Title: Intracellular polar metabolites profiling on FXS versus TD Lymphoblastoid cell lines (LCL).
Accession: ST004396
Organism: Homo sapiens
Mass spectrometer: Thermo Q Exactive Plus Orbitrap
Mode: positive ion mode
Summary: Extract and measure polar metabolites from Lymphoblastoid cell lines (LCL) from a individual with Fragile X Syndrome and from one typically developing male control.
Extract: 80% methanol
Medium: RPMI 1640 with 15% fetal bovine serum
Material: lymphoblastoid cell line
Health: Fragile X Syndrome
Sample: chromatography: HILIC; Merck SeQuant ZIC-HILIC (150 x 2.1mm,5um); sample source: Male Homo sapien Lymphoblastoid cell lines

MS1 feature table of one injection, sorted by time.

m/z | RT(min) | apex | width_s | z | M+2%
388.181 | 8.49 | 6.2e4 | 16 | - | -
105.068 | 8.49 | 5.6e4 | 11 | - | -
150.091 | 8.49 | 5.0e4 | 14 | - | -
190.050 | 8.49 | 4.1e4 | 13 | - | -
170.129 | 8.49 | 4.0e4 | 11 | - | -
176.143 | 8.49 | 3.4e4 | 9 | - | -
179.048 | 8.51 | 2.6e5 | 16 | - | -
637.157 | 8.51 | 1.5e5 | 7 | - | -
541.161 | 8.51 | 1.4e5 | 9 | - | -
315.158 | 8.51 | 1.4e5 | 11 | - | -
615.174 | 8.51 | 1.3e5 | 7 | - | -
101.060 | 8.51 | 1.1e5 | 13 | - | -
104.067 | 8.51 | 9.2e4 | 9 | - | -
89.108 | 8.51 | 6.9e4 | 23 | - | -
77.022 | 8.51 | 5.1e4 | 7 | - | -
149.071 | 8.51 | 4.7e4 | 21 | - | -
519.179 | 8.54 | 2.2e5 | 9 | - | -
352.055 | 8.54 | 1.9e5 | 13 | - | -
233.059 | 8.54 | 1.1e5 | 11 | - | -
162.022 | 8.54 | 6.7e4 | 10 | - | -
211.056 | 8.54 | 6.7e4 | 10 | - | -
363.136 | 8.54 | 5.5e4 | 6 | - | -
100.022 | 8.54 | 5.5e4 | 7 | - | -
188.005 | 8.54 | 3.9e4 | 11 | - | -
252.107 | 8.56 | 2.2e5 | 10 | - | -
308.076 | 8.56 | 1.2e5 | 10 | - | -
477.113 | 8.56 | 1.1e5 | 7 | - | -
217.104 | 8.56 | 1.0e5 | 6 | - | -
289.162 | 8.56 | 9.7e4 | 21 | - | -
211.169 | 8.56 | 9.4e4 | 103 | - | -
333.176 | 8.56 | 7.5e4 | 7 | - | -
203.114 | 8.56 | 6.3e4 | 9 | - | -
101.116 | 8.56 | 5.5e4 | 23 | - | -
175.071 | 8.56 | 5.2e4 | 7 | - | -
166.086 | 8.56 | 5.2e4 | 19 | - | -
186.149 | 8.56 | 4.9e4 | 20 | - | -
158.986 | 8.56 | 4.7e4 | 20 | - | -
142.086 | 8.56 | 4.5e4 | 14 | - | -
237.196 | 8.56 | 3.8e4 | 11 | - | -
329.148 | 8.58 | 2.9e5 | 10 | - | -
